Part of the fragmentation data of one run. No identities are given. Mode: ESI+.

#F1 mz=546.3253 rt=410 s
| m/z | rel. int. |
|---|---|
| 487.255 | 100 |
| 104.104 | 34 |
| 146.976 | 24 |
| 488.258 | 23 |
| 341.288 | 20 |
| 546.323 | 18 |
| 247.193 | 5 |
| 489.260 | 4 |

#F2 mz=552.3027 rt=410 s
| m/z | rel. int. |
|---|---|
| 367.302 | 100 |
| 155.003 | 21 |
| 368.306 | 20 |
| 173.014 | 15 |
| 380.297 | 14 |
| 184.065 | 13 |
| 293.270 | 9 |
| 98.981 | 7 |
| 447.265 | 5 |
| 260.043 | 5 |
| 275.259 | 5 |

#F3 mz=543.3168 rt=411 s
| m/z | rel. int. |
|---|---|
| 487.254 | 100 |
| 104.103 | 32 |
| 341.287 | 20 |
| 146.976 | 17 |
| 506.336 | 8 |
| 488.258 | 7 |
| 291.217 | 7 |
| 247.196 | 6 |
| 184.065 | 5 |
| 240.089 | 4 |
| 180.950 | 4 |

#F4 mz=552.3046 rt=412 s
| m/z | rel. int. |
|---|---|
| 367.303 | 100 |
| 368.308 | 23 |
| 173.015 | 22 |
| 155.004 | 22 |
| 380.299 | 21 |
| 184.066 | 18 |
| 98.982 | 15 |
| 293.271 | 13 |
| 275.258 | 10 |
| 381.298 | 9 |
| 447.263 | 5 |
| 106.047 | 5 |
| 199.087 | 5 |
| 369.310 | 5 |

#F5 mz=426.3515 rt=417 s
| m/z | rel. int. |
|---|---|
| 426.350 | 100 |
| 144.100 | 13 |
| 367.283 | 12 |
| 169.026 | 8 |
| 135.120 | 7 |
| 265.246 | 7 |
| 222.018 | 7 |
| 313.270 | 6 |
| 325.014 | 6 |
| 163.147 | 6 |
| 177.169 | 6 |
| 239.242 | 6 |
| 255.155 | 6 |
| 154.941 | 5 |

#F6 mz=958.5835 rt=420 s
| m/z | rel. int. |
|---|---|
| 367.311 | 100 |
| 508.324 | 67 |
| 490.314 | 32 |
| 368.313 | 27 |
| 509.328 | 17 |
| 336.316 | 15 |
| 447.277 | 12 |
| 216.057 | 10 |
| 510.381 | 8 |
| 155.014 | 7 |
| 448.272 | 6 |
| 510.323 | 6 |
| 184.068 | 6 |
| 293.277 | 6 |

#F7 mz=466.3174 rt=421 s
| m/z | rel. int. |
|---|---|
| 294.309 | 100 |
| 312.318 | 24 |
| 295.312 | 20 |
| 466.316 | 12 |
| 155.007 | 8 |
| 392.282 | 7 |
| 448.306 | 6 |
| 313.323 | 6 |

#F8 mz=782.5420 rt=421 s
| m/z | rel. int. |
|---|---|
| 184.070 | 100 |
| 146.979 | 14 |
| 782.540 | 11 |
| 723.470 | 7 |
| 599.481 | 5 |
| 577.501 | 4 |

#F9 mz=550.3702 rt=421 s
| m/z | rel. int. |
|---|---|
| 184.070 | 100 |
| 550.369 | 21 |
| 104.106 | 15 |
| 185.073 | 5 |
| 124.997 | 5 |
| 367.311 | 5 |
| 532.362 | 4 |

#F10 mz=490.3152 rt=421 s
| m/z | rel. int. |
|---|---|
| 445.257 | 100 |
| 446.262 | 36 |
| 176.989 | 23 |
| 194.996 | 10 |
| 364.924 | 8 |
| 158.978 | 7 |
| 294.309 | 7 |
| 224.984 | 6 |
| 427.249 | 6 |
| 145.994 | 6 |
| 366.292 | 6 |
| 428.251 | 6 |
| 488.297 | 5 |
| 330.061 | 5 |

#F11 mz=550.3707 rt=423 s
| m/z | rel. int. |
|---|---|
| 184.069 | 100 |
| 550.369 | 18 |
| 104.106 | 18 |
| 185.072 | 7 |
| 124.998 | 6 |
| 532.360 | 5 |

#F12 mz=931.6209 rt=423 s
| m/z | rel. int. |
|---|---|
| 466.315 | 100 |
| 294.307 | 20 |
| 467.318 | 20 |
| 312.317 | 14 |
| 448.305 | 12 |
| 295.310 | 5 |
| 155.007 | 4 |
| 468.321 | 4 |
| 392.281 | 4 |

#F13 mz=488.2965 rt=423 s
| m/z | rel. int. |
|---|---|
| 445.255 | 100 |
| 176.988 | 31 |
| 446.260 | 16 |
| 427.242 | 14 |
| 488.296 | 13 |
| 461.221 | 11 |
| 228.970 | 9 |
| 479.231 | 9 |
| 294.307 | 8 |
| 428.247 | 8 |
| 136.927 | 8 |
| 120.963 | 8 |
| 210.964 | 6 |
| 290.925 | 6 |

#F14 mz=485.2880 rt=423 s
| m/z | rel. int. |
|---|---|
| 445.255 | 100 |
| 176.989 | 42 |
| 136.928 | 26 |
| 294.306 | 23 |
| 479.229 | 22 |
| 461.218 | 21 |
| 234.902 | 18 |
| 290.927 | 18 |
| 341.296 | 17 |
| 312.317 | 15 |
| 346.949 | 14 |
| 443.208 | 13 |
| 462.224 | 13 |
| 210.962 | 11 |

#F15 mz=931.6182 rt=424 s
| m/z | rel. int. |
|---|---|
| 466.314 | 100 |
| 467.316 | 27 |
| 294.306 | 25 |
| 448.302 | 20 |
| 312.317 | 15 |
| 295.310 | 6 |
| 392.280 | 4 |

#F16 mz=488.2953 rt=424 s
| m/z | rel. int. |
|---|---|
| 445.254 | 100 |
| 176.988 | 58 |
| 446.258 | 38 |
| 120.962 | 15 |
| 294.306 | 14 |
| 427.241 | 14 |
| 488.292 | 13 |
| 346.944 | 12 |
| 228.970 | 10 |
| 195.001 | 9 |
| 475.194 | 9 |
| 365.299 | 9 |
| 387.173 | 9 |
| 364.965 | 8 |

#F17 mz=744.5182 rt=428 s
| m/z | rel. int. |
|---|---|
| 603.507 | 100 |
| 184.067 | 80 |
| 604.508 | 60 |
| 445.240 | 11 |
| 606.521 | 10 |
| 741.447 | 10 |
| 605.511 | 10 |
| 135.118 | 9 |
| 121.097 | 8 |
| 742.441 | 8 |
| 109.097 | 7 |
| 124.998 | 7 |
| 339.273 | 7 |
| 107.087 | 7 |

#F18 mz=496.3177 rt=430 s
| m/z | rel. int. |
|---|---|
| 355.306 | 100 |
| 184.067 | 73 |
| 324.310 | 27 |
| 356.311 | 22 |
| 339.208 | 18 |
| 155.005 | 17 |
| 321.191 | 13 |
| 104.106 | 13 |
| 496.312 | 11 |
| 357.221 | 10 |
| 343.177 | 9 |
| 441.147 | 8 |
| 481.251 | 8 |
| 206.948 | 8 |

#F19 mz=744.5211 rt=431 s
| m/z | rel. int. |
|---|---|
| 184.067 | 100 |
| 603.508 | 88 |
| 604.514 | 64 |
| 605.522 | 24 |
| 265.242 | 18 |
| 109.096 | 13 |
| 603.593 | 11 |
| 741.440 | 10 |
| 339.274 | 9 |
| 601.484 | 9 |
| 249.248 | 8 |
| 155.006 | 8 |
| 603.577 | 8 |
| 606.517 | 7 |

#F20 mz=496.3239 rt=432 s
| m/z | rel. int. |
|---|---|
| 355.310 | 100 |
| 356.313 | 32 |
| 184.070 | 24 |
| 324.317 | 9 |
| 155.007 | 8 |
| 98.983 | 8 |
| 281.276 | 7 |
| 325.320 | 7 |
| 357.315 | 6 |
| 216.064 | 5 |
| 417.298 | 5 |
| 496.329 | 5 |
| 185.069 | 4 |
| 341.158 | 4 |

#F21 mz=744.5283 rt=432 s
| m/z | rel. int. |
|---|---|
| 603.516 | 100 |
| 184.068 | 62 |
| 604.519 | 40 |
| 605.528 | 20 |
| 265.244 | 17 |
| 601.497 | 11 |
| 264.231 | 9 |
| 135.115 | 7 |
| 339.280 | 6 |
| 161.129 | 5 |
| 268.265 | 5 |
| 95.082 | 5 |
| 109.100 | 5 |
| 307.288 | 5 |

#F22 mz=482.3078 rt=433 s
| m/z | rel. int. |
|---|---|
| 341.295 | 100 |
| 339.279 | 39 |
| 155.004 | 17 |
| 342.298 | 16 |
| 310.301 | 15 |
| 301.136 | 14 |
| 478.308 | 14 |
| 166.988 | 14 |
| 311.172 | 13 |
| 194.154 | 12 |
| 125.094 | 12 |
| 419.111 | 12 |
| 95.082 | 12 |
| 155.999 | 11 |

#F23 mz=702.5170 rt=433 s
| m/z | rel. int. |
|---|---|
| 339.280 | 100 |
| 313.266 | 65 |
| 314.265 | 46 |
| 184.070 | 44 |
| 364.251 | 44 |
| 340.281 | 43 |
| 308.283 | 28 |
| 390.267 | 28 |
| 109.100 | 23 |
| 391.277 | 21 |
| 266.275 | 20 |
| 561.512 | 18 |
| 478.312 | 18 |
| 563.523 | 17 |

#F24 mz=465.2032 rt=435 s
| m/z | rel. int. |
|---|---|
| 465.203 | 100 |
| 294.294 | 24 |
| 409.146 | 18 |
| 309.098 | 8 |
| 312.305 | 8 |
| 313.310 | 5 |
| 463.280 | 5 |
| 448.278 | 5 |
| 161.084 | 4 |
| 295.298 | 3 |
| 292.277 | 3 |
| 323.084 | 3 |
| 294.339 | 3 |
| 171.072 | 3 |

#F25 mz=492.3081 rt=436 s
| m/z | rel. int. |
|---|---|
| 320.307 | 100 |
| 338.316 | 41 |
| 321.311 | 19 |
| 492.307 | 11 |
| 322.312 | 8 |
| 155.003 | 8 |
| 339.315 | 6 |
| 418.276 | 6 |
| 474.302 | 6 |
| 109.096 | 5 |
| 332.107 | 5 |
| 184.062 | 4 |
| 123.107 | 4 |
| 175.001 | 4 |

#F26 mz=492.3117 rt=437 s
| m/z | rel. int. |
|---|---|
| 320.312 | 100 |
| 338.321 | 25 |
| 492.309 | 15 |
| 474.300 | 10 |
| 321.314 | 9 |
| 331.105 | 9 |
| 98.981 | 6 |
| 418.278 | 5 |
| 339.325 | 5 |
| 332.112 | 5 |
| 419.280 | 5 |
| 97.095 | 5 |
| 322.316 | 5 |
| 184.064 | 4 |

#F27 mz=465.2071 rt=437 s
| m/z | rel. int. |
|---|---|
| 465.207 | 100 |
| 294.297 | 60 |
| 295.300 | 18 |
| 409.149 | 10 |
| 184.062 | 9 |
| 463.179 | 9 |
| 155.000 | 8 |
| 310.293 | 8 |
| 410.162 | 8 |
| 392.260 | 7 |
| 312.305 | 7 |
| 290.118 | 6 |
| 309.101 | 6 |
| 353.088 | 6 |

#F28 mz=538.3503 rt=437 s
| m/z | rel. int. |
|---|---|
| 184.062 | 100 |
| 104.101 | 21 |
| 538.350 | 19 |
| 185.067 | 11 |
| 339.196 | 8 |
| 123.108 | 6 |
| 478.299 | 6 |
| 258.096 | 6 |
| 163.007 | 5 |
| 355.299 | 5 |
| 124.993 | 5 |
| 321.221 | 5 |
| 520.346 | 4 |
| 447.270 | 4 |

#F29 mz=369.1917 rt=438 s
| m/z | rel. int. |
|---|---|
| 119.082 | 100 |
| 135.077 | 15 |
| 159.113 | 13 |
| 120.086 | 12 |
| 117.067 | 8 |
| 107.083 | 7 |
| 133.060 | 5 |
| 327.219 | 4 |

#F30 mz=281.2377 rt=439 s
| m/z | rel. int. |
|---|---|
| 149.018 | 100 |
| 109.095 | 15 |
| 150.022 | 12 |
| 231.885 | 10 |
| 160.884 | 9 |
| 106.988 | 8 |
| 210.918 | 8 |
| 170.044 | 8 |
| 131.082 | 8 |
| 138.132 | 8 |
| 210.956 | 8 |
| 170.950 | 7 |
| 234.128 | 7 |
| 94.037 | 7 |

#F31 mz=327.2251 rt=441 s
| m/z | rel. int. |
|---|---|
| 327.222 | 100 |
| 219.207 | 22 |
| 163.109 | 14 |
| 131.086 | 13 |
| 160.984 | 13 |
| 123.120 | 12 |
| 152.076 | 12 |
| 183.011 | 12 |
| 184.074 | 11 |
| 219.116 | 11 |
| 227.183 | 11 |
| 151.149 | 11 |
| 251.182 | 11 |
| 123.081 | 10 |

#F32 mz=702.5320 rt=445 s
| m/z | rel. int. |
|---|---|
| 184.070 | 100 |
| 339.285 | 99 |
| 313.270 | 63 |
| 340.290 | 32 |
| 561.519 | 20 |
| 364.257 | 18 |
| 563.522 | 16 |
| 337.263 | 14 |
| 392.293 | 14 |
| 292.294 | 14 |
| 267.286 | 11 |
| 282.275 | 11 |
| 442.689 | 11 |
| 45.912 | 11 |

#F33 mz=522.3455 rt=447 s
| m/z | rel. int. |
|---|---|
| 184.072 | 100 |
| 381.332 | 31 |
| 104.109 | 29 |
| 522.343 | 24 |
| 185.074 | 16 |
| 124.998 | 16 |
| 339.286 | 15 |
| 341.301 | 14 |
| 224.061 | 14 |
| 102.054 | 11 |
| 318.330 | 11 |
| 139.119 | 11 |
| 152.052 | 11 |
| 366.956 | 11 |

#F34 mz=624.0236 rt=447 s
| m/z | rel. int. |
|---|---|
| 622.020 | 100 |
| 539.997 | 17 |
| 184.071 | 11 |
| 477.981 | 6 |
| 558.007 | 5 |
| 475.986 | 4 |
| 393.965 | 4 |

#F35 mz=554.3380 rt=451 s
| m/z | rel. int. |
|---|---|
| 369.332 | 100 |
| 370.335 | 31 |
| 155.010 | 18 |
| 382.327 | 14 |
| 173.020 | 14 |
| 98.985 | 10 |
| 371.339 | 6 |
| 449.296 | 5 |
| 383.329 | 4 |

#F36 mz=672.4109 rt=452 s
| m/z | rel. int. |
|---|---|
| 184.072 | 100 |
| 613.341 | 64 |
| 489.349 | 54 |
| 672.408 | 37 |
| 505.248 | 31 |
| 614.338 | 29 |
| 490.350 | 27 |
| 146.980 | 25 |
| 491.355 | 13 |
| 255.230 | 12 |
| 366.102 | 12 |
| 448.025 | 12 |
| 98.990 | 11 |
| 223.166 | 11 |

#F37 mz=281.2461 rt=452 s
| m/z | rel. int. |
|---|---|
| 149.023 | 100 |
| 150.029 | 21 |
| 157.887 | 13 |
| 192.911 | 13 |
| 231.068 | 12 |
| 195.937 | 10 |
| 121.031 | 10 |
| 111.121 | 9 |
| 179.143 | 9 |
| 168.995 | 9 |
| 264.788 | 9 |
| 147.120 | 9 |
| 95.082 | 9 |
| 151.029 | 8 |

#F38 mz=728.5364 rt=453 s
| m/z | rel. int. |
|---|---|
| 339.280 | 100 |
| 184.068 | 42 |
| 390.262 | 27 |
| 340.283 | 25 |
| 337.270 | 24 |
| 591.523 | 12 |
| 588.549 | 9 |
| 392.292 | 9 |
| 587.522 | 9 |
| 149.131 | 9 |
| 133.096 | 9 |
| 175.143 | 9 |
| 148.953 | 8 |
| 123.112 | 8 |

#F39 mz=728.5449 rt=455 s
| m/z | rel. int. |
|---|---|
| 339.285 | 100 |
| 184.073 | 28 |
| 340.288 | 27 |
| 337.272 | 16 |
| 390.271 | 16 |
| 392.284 | 13 |
| 591.529 | 12 |
| 265.251 | 10 |
| 308.293 | 10 |
| 391.278 | 9 |
| 339.336 | 8 |
| 111.116 | 7 |
| 123.116 | 7 |
| 367.326 | 7 |

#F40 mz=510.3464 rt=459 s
| m/z | rel. int. |
|---|---|
| 369.330 | 100 |
| 370.334 | 24 |
| 338.337 | 17 |
| 155.009 | 7 |

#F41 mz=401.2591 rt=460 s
| m/z | rel. int. |
|---|---|
| 401.258 | 100 |
| 339.213 | 31 |
| 321.206 | 30 |
| 145.101 | 27 |
| 184.071 | 23 |
| 143.086 | 22 |
| 159.115 | 20 |
| 344.199 | 20 |
| 195.110 | 20 |
| 133.097 | 20 |
| 181.100 | 19 |
| 141.066 | 19 |
| 119.083 | 18 |
| 109.103 | 17 |

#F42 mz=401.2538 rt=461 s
| m/z | rel. int. |
|---|---|
| 401.251 | 100 |
| 399.296 | 39 |
| 209.111 | 18 |
| 130.997 | 14 |
| 343.183 | 14 |
| 181.103 | 13 |
| 344.187 | 12 |
| 173.133 | 11 |
| 145.100 | 11 |
| 215.176 | 11 |
| 287.196 | 10 |
| 95.087 | 10 |
| 149.007 | 9 |
| 331.207 | 9 |

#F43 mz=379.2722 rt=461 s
| m/z | rel. int. |
|---|---|
| 119.083 | 100 |
| 131.082 | 97 |
| 287.227 | 94 |
| 105.068 | 91 |
| 269.217 | 89 |
| 203.174 | 78 |
| 133.098 | 76 |
| 171.112 | 69 |
| 157.097 | 60 |
| 121.099 | 57 |
| 147.114 | 56 |
| 145.097 | 53 |
| 185.127 | 52 |
| 143.082 | 52 |

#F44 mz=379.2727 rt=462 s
| m/z | rel. int. |
|---|---|
| 105.068 | 100 |
| 133.099 | 96 |
| 119.084 | 78 |
| 287.228 | 74 |
| 185.127 | 73 |
| 131.083 | 70 |
| 145.098 | 70 |
| 269.219 | 70 |
| 143.083 | 69 |
| 171.112 | 64 |
| 147.114 | 62 |
| 203.174 | 59 |
| 121.099 | 55 |
| 107.083 | 52 |

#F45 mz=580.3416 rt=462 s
| m/z | rel. int. |
|---|---|
| 395.339 | 100 |
| 155.007 | 29 |
| 396.343 | 28 |
| 408.334 | 24 |
| 173.016 | 21 |
| 321.304 | 17 |
| 98.982 | 13 |
| 109.099 | 7 |
| 409.335 | 7 |
| 322.308 | 6 |
| 260.045 | 5 |
| 303.294 | 4 |

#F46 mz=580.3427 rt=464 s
| m/z | rel. int. |
|---|---|
| 395.340 | 100 |
| 396.343 | 31 |
| 408.335 | 18 |
| 321.307 | 17 |
| 173.017 | 17 |
| 155.008 | 15 |
| 98.983 | 8 |
| 135.114 | 5 |
| 409.338 | 5 |
| 397.345 | 5 |
| 322.308 | 5 |
| 106.048 | 4 |

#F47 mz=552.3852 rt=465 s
| m/z | rel. int. |
|---|---|
| 184.069 | 100 |
| 552.385 | 28 |
| 104.105 | 25 |
| 369.324 | 13 |
| 185.073 | 11 |
| 534.371 | 10 |
| 124.999 | 7 |

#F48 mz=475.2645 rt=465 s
| m/z | rel. int. |
|---|---|
| 475.266 | 100 |
| 341.295 | 51 |
| 134.979 | 34 |
| 381.286 | 29 |
| 209.013 | 16 |
| 457.270 | 13 |
| 189.029 | 10 |
| 304.676 | 10 |
| 403.279 | 9 |
| 210.020 | 9 |
| 155.013 | 9 |
| 343.291 | 9 |
| 160.032 | 8 |
| 271.885 | 8 |

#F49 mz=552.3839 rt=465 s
| m/z | rel. int. |
|---|---|
| 184.069 | 100 |
| 104.106 | 31 |
| 552.383 | 20 |
| 369.323 | 10 |
| 185.072 | 8 |
| 124.997 | 7 |
| 534.376 | 4 |

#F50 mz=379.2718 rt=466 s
| m/z | rel. int. |
|---|---|
| 269.218 | 100 |
| 287.230 | 82 |
| 203.172 | 72 |
| 119.083 | 71 |
| 131.082 | 69 |
| 105.067 | 63 |
| 143.082 | 59 |
| 161.128 | 56 |
| 147.113 | 55 |
| 159.112 | 54 |
| 185.129 | 53 |
| 171.113 | 52 |
| 133.099 | 49 |
| 145.099 | 48 |

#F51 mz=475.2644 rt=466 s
| m/z | rel. int. |
|---|---|
| 475.260 | 100 |
| 341.293 | 42 |
| 134.979 | 25 |
| 355.161 | 13 |
| 381.280 | 12 |
| 205.037 | 10 |
| 123.081 | 10 |
| 275.267 | 9 |
| 133.060 | 8 |
| 277.077 | 8 |
| 193.086 | 8 |
| 116.992 | 8 |
| 136.011 | 8 |
| 216.060 | 8 |

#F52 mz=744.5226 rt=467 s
| m/z | rel. int. |
|---|---|
| 603.510 | 100 |
| 184.068 | 77 |
| 604.514 | 48 |
| 265.242 | 14 |
| 605.518 | 12 |
| 263.228 | 10 |
| 337.262 | 9 |
| 601.495 | 8 |
| 339.273 | 7 |
| 264.249 | 7 |
| 245.214 | 6 |
| 266.245 | 6 |
| 137.126 | 5 |
| 605.431 | 5 |

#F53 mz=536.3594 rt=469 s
| m/z | rel. int. |
|---|---|
| 395.344 | 100 |
| 396.348 | 30 |
| 364.350 | 29 |
| 321.310 | 9 |
| 365.354 | 7 |
| 155.009 | 6 |
| 533.417 | 6 |
| 109.101 | 6 |
| 397.350 | 5 |
| 135.114 | 5 |
| 97.099 | 4 |
| 216.061 | 4 |

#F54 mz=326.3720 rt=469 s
| m/z | rel. int. |
|---|---|
| 326.372 | 100 |
| 186.220 | 32 |
| 187.222 | 8 |
| 184.200 | 2 |
| 288.252 | 2 |
| 195.085 | 1 |
| 212.235 | 1 |
| 197.978 | 1 |
| 216.885 | 1 |
| 217.113 | 1 |

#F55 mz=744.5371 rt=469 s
| m/z | rel. int. |
|---|---|
| 603.521 | 100 |
| 184.071 | 51 |
| 604.524 | 49 |
| 265.249 | 14 |
| 605.531 | 14 |
| 263.231 | 9 |
| 306.269 | 8 |
| 109.098 | 6 |
| 482.314 | 6 |
| 107.090 | 6 |
| 308.292 | 6 |
| 185.073 | 5 |
| 345.154 | 5 |
| 135.114 | 5 |

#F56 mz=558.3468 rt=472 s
| m/z | rel. int. |
|---|---|
| 515.304 | 100 |
| 395.349 | 52 |
| 516.306 | 30 |
| 558.349 | 23 |
| 120.966 | 17 |
| 339.215 | 17 |
| 497.294 | 17 |
| 184.074 | 15 |
| 321.202 | 13 |
| 303.126 | 13 |
| 233.223 | 12 |
| 505.341 | 12 |
| 144.067 | 12 |
| 133.105 | 12 |

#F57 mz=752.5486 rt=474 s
| m/z | rel. int. |
|---|---|
| 361.272 | 100 |
| 184.073 | 28 |
| 362.274 | 21 |
| 392.289 | 21 |
| 389.305 | 10 |
| 269.223 | 10 |
| 146.984 | 10 |
| 173.131 | 10 |
| 612.529 | 10 |
| 321.206 | 10 |
| 504.341 | 10 |
| 697.462 | 10 |
| 294.315 | 9 |
| 393.290 | 9 |

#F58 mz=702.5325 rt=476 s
| m/z | rel. int. |
|---|---|
| 184.072 | 100 |
| 339.284 | 54 |
| 313.269 | 45 |
| 266.280 | 12 |
| 364.254 | 11 |
| 519.357 | 11 |
| 340.289 | 10 |
| 124.999 | 9 |
| 314.277 | 9 |
| 562.510 | 9 |
| 390.269 | 8 |
| 305.280 | 8 |
| 561.521 | 8 |
| 279.267 | 8 |

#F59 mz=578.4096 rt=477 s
| m/z | rel. int. |
|---|---|
| 184.073 | 100 |
| 104.108 | 25 |
| 578.410 | 16 |
| 395.347 | 11 |
| 185.073 | 9 |
| 125.000 | 9 |
| 258.109 | 8 |
| 267.163 | 7 |
| 303.181 | 6 |
| 560.406 | 6 |
| 504.343 | 6 |
| 396.352 | 5 |
| 301.136 | 5 |

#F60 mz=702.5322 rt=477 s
| m/z | rel. int. |
|---|---|
| 184.072 | 100 |
| 339.287 | 51 |
| 313.272 | 33 |
| 340.291 | 12 |
| 364.257 | 10 |
| 700.442 | 10 |
| 561.529 | 8 |
| 279.266 | 8 |
| 390.274 | 7 |
| 109.102 | 5 |
| 314.280 | 5 |
| 133.105 | 5 |
| 504.343 | 5 |
| 104.109 | 4 |

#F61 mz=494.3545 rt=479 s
| m/z | rel. int. |
|---|---|
| 322.344 | 100 |
| 323.346 | 35 |
| 340.352 | 28 |
| 155.009 | 20 |
| 184.074 | 13 |
| 494.352 | 13 |
| 420.315 | 10 |
| 476.340 | 10 |
| 324.355 | 7 |
| 421.324 | 6 |
| 98.984 | 6 |
| 300.256 | 5 |
| 177.170 | 4 |
| 491.288 | 4 |

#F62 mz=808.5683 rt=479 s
| m/z | rel. int. |
|---|---|
| 184.073 | 100 |
| 146.981 | 19 |
| 808.570 | 12 |
| 185.076 | 10 |
| 749.492 | 10 |
| 625.508 | 9 |
| 626.510 | 7 |
| 603.527 | 6 |
| 750.501 | 5 |
| 627.518 | 5 |
| 125.001 | 4 |

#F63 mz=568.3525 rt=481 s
| m/z | rel. int. |
|---|---|
| 383.347 | 100 |
| 384.351 | 28 |
| 155.010 | 18 |
| 396.341 | 15 |
| 173.021 | 14 |
| 385.349 | 8 |
| 309.304 | 8 |
| 397.347 | 8 |
| 95.085 | 7 |
| 463.312 | 7 |
| 291.302 | 6 |
| 109.099 | 5 |
| 106.051 | 5 |
| 383.405 | 5 |

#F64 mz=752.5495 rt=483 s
| m/z | rel. int. |
|---|---|
| 361.271 | 100 |
| 184.074 | 34 |
| 392.291 | 31 |
| 362.277 | 27 |
| 269.226 | 19 |
| 393.291 | 18 |
| 307.294 | 18 |
| 330.274 | 17 |
| 145.100 | 15 |
| 504.337 | 14 |
| 105.075 | 13 |
| 129.068 | 13 |
| 270.229 | 13 |
| 109.103 | 13 |

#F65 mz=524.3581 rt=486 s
| m/z | rel. int. |
|---|---|
| 383.343 | 100 |
| 384.345 | 31 |
| 352.347 | 14 |
| 184.071 | 9 |
| 341.295 | 6 |
| 173.018 | 6 |
| 155.009 | 6 |
| 309.307 | 5 |
| 104.104 | 5 |

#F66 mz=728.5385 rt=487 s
| m/z | rel. int. |
|---|---|
| 339.282 | 100 |
| 340.284 | 28 |
| 390.266 | 20 |
| 587.522 | 17 |
| 184.070 | 15 |
| 392.282 | 14 |
| 265.244 | 11 |
| 135.113 | 10 |
| 111.114 | 10 |
| 337.267 | 10 |
| 155.008 | 7 |
| 293.294 | 6 |
| 591.515 | 6 |
| 589.528 | 6 |

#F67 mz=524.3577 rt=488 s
| m/z | rel. int. |
|---|---|
| 383.342 | 100 |
| 384.345 | 23 |
| 352.348 | 13 |
| 184.071 | 6 |
| 353.352 | 5 |
| 216.059 | 4 |

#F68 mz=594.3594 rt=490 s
| m/z | rel. int. |
|---|---|
| 409.357 | 100 |
| 410.359 | 21 |
| 173.018 | 19 |
| 422.353 | 18 |
| 155.010 | 15 |
| 335.323 | 14 |
| 423.352 | 7 |
| 489.315 | 7 |
| 411.362 | 5 |
| 109.100 | 5 |
| 336.326 | 5 |
| 98.982 | 5 |
| 260.048 | 5 |
| 184.071 | 5 |

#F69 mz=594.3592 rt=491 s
| m/z | rel. int. |
|---|---|
| 409.356 | 100 |
| 410.360 | 36 |
| 173.018 | 26 |
| 335.324 | 17 |
| 422.353 | 12 |
| 155.008 | 11 |
| 411.359 | 10 |
| 317.317 | 7 |
| 121.096 | 7 |
| 391.360 | 6 |
| 260.050 | 6 |
| 242.037 | 6 |
| 174.019 | 5 |
| 133.063 | 5 |

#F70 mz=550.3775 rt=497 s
| m/z | rel. int. |
|---|---|
| 409.361 | 100 |
| 410.364 | 31 |
| 378.368 | 22 |
| 379.371 | 10 |
| 216.060 | 7 |
| 173.020 | 7 |
| 335.326 | 7 |
| 411.368 | 6 |
| 98.985 | 6 |
| 550.373 | 5 |
| 135.115 | 4 |

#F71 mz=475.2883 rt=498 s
| m/z | rel. int. |
|---|---|
| 363.165 | 100 |
| 251.042 | 76 |
| 307.105 | 73 |
| 252.053 | 24 |
| 364.170 | 19 |
| 308.108 | 15 |
| 209.914 | 13 |
| 433.125 | 12 |
| 316.821 | 12 |
| 357.964 | 11 |
| 95.083 | 11 |
| 335.185 | 11 |
| 203.025 | 11 |
| 184.077 | 10 |

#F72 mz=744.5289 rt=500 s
| m/z | rel. int. |
|---|---|
| 603.514 | 100 |
| 184.070 | 68 |
| 604.517 | 41 |
| 605.526 | 18 |
| 265.245 | 12 |
| 341.290 | 8 |
| 308.288 | 6 |
| 339.280 | 6 |
| 415.199 | 6 |
| 306.269 | 6 |
| 185.070 | 5 |
| 413.204 | 5 |
| 268.263 | 5 |
| 95.083 | 4 |

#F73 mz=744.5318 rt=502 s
| m/z | rel. int. |
|---|---|
| 603.516 | 100 |
| 184.069 | 48 |
| 604.521 | 38 |
| 265.247 | 19 |
| 605.526 | 15 |
| 121.100 | 9 |
| 247.236 | 7 |
| 109.100 | 7 |
| 308.288 | 7 |
| 185.074 | 7 |
| 267.262 | 6 |
| 124.997 | 6 |
| 123.116 | 6 |
| 504.335 | 6 |

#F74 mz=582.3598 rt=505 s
| m/z | rel. int. |
|---|---|
| 397.357 | 100 |
| 398.360 | 37 |
| 155.007 | 31 |
| 173.017 | 23 |
| 98.984 | 19 |
| 410.355 | 15 |
| 525.156 | 12 |
| 477.324 | 8 |
| 399.368 | 6 |
| 111.115 | 6 |
| 323.327 | 6 |
| 411.353 | 6 |
| 196.049 | 5 |
| 235.095 | 5 |

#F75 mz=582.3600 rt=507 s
| m/z | rel. int. |
|---|---|
| 397.355 | 100 |
| 398.360 | 28 |
| 155.007 | 19 |
| 173.017 | 14 |
| 410.352 | 10 |
| 98.984 | 7 |
| 477.321 | 6 |
| 525.165 | 4 |
| 399.360 | 4 |

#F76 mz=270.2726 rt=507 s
| m/z | rel. int. |
|---|---|
| 270.272 | 100 |
| 252.266 | 11 |
| 102.091 | 10 |
| 178.110 | 7 |
| 215.136 | 7 |
| 115.962 | 7 |
| 133.063 | 6 |
| 147.970 | 6 |
| 157.894 | 6 |
| 126.966 | 6 |
| 148.943 | 6 |
| 144.973 | 6 |
| 186.991 | 6 |
| 195.134 | 6 |

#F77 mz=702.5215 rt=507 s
| m/z | rel. int. |
|---|---|
| 184.069 | 100 |
| 313.265 | 98 |
| 339.281 | 82 |
| 364.252 | 22 |
| 340.281 | 19 |
| 111.115 | 19 |
| 314.272 | 19 |
| 517.369 | 18 |
| 279.261 | 17 |
| 265.246 | 14 |
| 518.380 | 14 |
| 641.355 | 14 |
| 561.510 | 14 |
| 390.266 | 13 |

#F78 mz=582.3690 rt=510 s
| m/z | rel. int. |
|---|---|
| 397.363 | 100 |
| 398.366 | 26 |
| 155.010 | 17 |
| 173.020 | 15 |
| 410.357 | 15 |
| 98.985 | 9 |
| 477.325 | 5 |
| 411.361 | 4 |

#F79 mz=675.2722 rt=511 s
| m/z | rel. int. |
|---|---|
| 675.271 | 100 |
| 184.073 | 38 |
| 409.169 | 8 |
| 264.265 | 4 |
| 289.093 | 4 |
| 655.286 | 3 |
| 579.318 | 3 |
| 661.360 | 3 |
| 305.087 | 3 |
| 153.906 | 3 |
| 449.107 | 3 |
| 580.388 | 3 |
| 323.172 | 3 |
| 599.230 | 3 |

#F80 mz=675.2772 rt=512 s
| m/z | rel. int. |
|---|---|
| 675.277 | 100 |
| 184.074 | 14 |
| 313.272 | 7 |
| 471.124 | 6 |
| 407.150 | 4 |
| 367.192 | 4 |
| 181.027 | 3 |
| 409.173 | 3 |
| 339.289 | 3 |
| 398.431 | 3 |
| 410.171 | 3 |
| 598.242 | 3 |
| 642.340 | 3 |
| 177.118 | 3 |

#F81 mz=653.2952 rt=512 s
| m/z | rel. int. |
|---|---|
| 369.182 | 100 |
| 313.121 | 79 |
| 597.235 | 52 |
| 653.296 | 51 |
| 181.025 | 34 |
| 257.055 | 29 |
| 227.044 | 25 |
| 598.240 | 21 |
| 541.175 | 20 |
| 147.122 | 19 |
| 370.177 | 19 |
| 351.245 | 16 |
| 175.149 | 15 |
| 367.169 | 15 |

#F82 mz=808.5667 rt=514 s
| m/z | rel. int. |
|---|---|
| 184.072 | 100 |
| 146.981 | 42 |
| 808.566 | 30 |
| 625.503 | 29 |
| 749.494 | 25 |
| 626.507 | 16 |
| 603.522 | 12 |
| 750.495 | 10 |
| 604.524 | 7 |
| 185.075 | 7 |
| 751.506 | 6 |

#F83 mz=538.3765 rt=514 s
| m/z | rel. int. |
|---|---|
| 397.361 | 100 |
| 398.362 | 23 |
| 367.367 | 13 |
| 366.370 | 10 |
| 216.059 | 9 |
| 155.010 | 6 |
| 323.327 | 6 |
| 399.367 | 5 |

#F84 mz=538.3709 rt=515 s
| m/z | rel. int. |
|---|---|
| 397.356 | 100 |
| 398.358 | 26 |
| 366.363 | 20 |
| 367.365 | 6 |
| 155.007 | 5 |
| 399.361 | 5 |

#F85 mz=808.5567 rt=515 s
| m/z | rel. int. |
|---|---|
| 184.069 | 100 |
| 146.979 | 45 |
| 808.555 | 34 |
| 625.496 | 29 |
| 749.485 | 23 |
| 750.488 | 15 |
| 626.501 | 11 |
| 603.515 | 11 |
| 185.073 | 5 |
| 604.519 | 4 |

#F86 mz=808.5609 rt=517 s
| m/z | rel. int. |
|---|---|
| 146.980 | 100 |
| 808.560 | 87 |
| 625.499 | 71 |
| 184.070 | 62 |
| 749.487 | 52 |
| 603.517 | 32 |
| 626.503 | 26 |
| 750.491 | 25 |
| 604.522 | 12 |
| 751.492 | 8 |
| 627.507 | 6 |
| 467.240 | 5 |

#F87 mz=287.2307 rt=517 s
| m/z | rel. int. |
|---|---|
| 131.084 | 100 |
| 105.069 | 87 |
| 157.100 | 58 |
| 287.229 | 44 |
| 142.074 | 31 |
| 117.066 | 28 |
| 213.161 | 28 |
| 145.099 | 26 |
| 269.222 | 25 |
| 129.067 | 25 |
| 147.114 | 22 |
| 171.115 | 21 |
| 132.086 | 21 |
| 175.108 | 21 |

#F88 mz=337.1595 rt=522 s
| m/z | rel. int. |
|---|---|
| 185.007 | 100 |
| 189.001 | 69 |
| 170.991 | 52 |
| 199.023 | 52 |
| 225.039 | 45 |
| 174.988 | 39 |
| 165.021 | 37 |
| 166.998 | 35 |
| 198.999 | 34 |
| 130.999 | 33 |
| 172.985 | 33 |
| 164.992 | 32 |
| 153.019 | 32 |
| 156.978 | 30 |

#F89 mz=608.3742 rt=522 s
| m/z | rel. int. |
|---|---|
| 423.371 | 100 |
| 424.375 | 29 |
| 173.016 | 20 |
| 325.204 | 17 |
| 155.008 | 14 |
| 260.048 | 13 |
| 436.367 | 13 |
| 425.376 | 12 |
| 437.369 | 11 |
| 123.119 | 10 |
| 236.230 | 8 |
| 350.342 | 8 |
| 503.337 | 8 |
| 184.072 | 8 |

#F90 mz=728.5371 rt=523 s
| m/z | rel. int. |
|---|---|
| 339.281 | 100 |
| 337.265 | 22 |
| 340.283 | 16 |
| 390.265 | 15 |
| 392.282 | 10 |
| 184.070 | 10 |
| 265.248 | 10 |
| 341.288 | 8 |
| 307.289 | 6 |
| 591.512 | 6 |
| 587.521 | 6 |
| 588.522 | 6 |
| 121.101 | 6 |
| 338.268 | 5 |

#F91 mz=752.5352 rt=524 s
| m/z | rel. int. |
|---|---|
| 361.265 | 100 |
| 184.070 | 64 |
| 362.267 | 31 |
| 611.520 | 26 |
| 392.281 | 25 |
| 133.101 | 18 |
| 146.980 | 17 |
| 203.176 | 17 |
| 135.113 | 16 |
| 307.291 | 15 |
| 121.099 | 15 |
| 294.308 | 15 |
| 577.502 | 14 |
| 159.113 | 13 |

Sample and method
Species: Homo sapiens
MS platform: maXis
Material: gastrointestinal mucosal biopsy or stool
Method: organic extract, maXis
Data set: Human dataset
Keywords: Human, Gastrointestinal tract
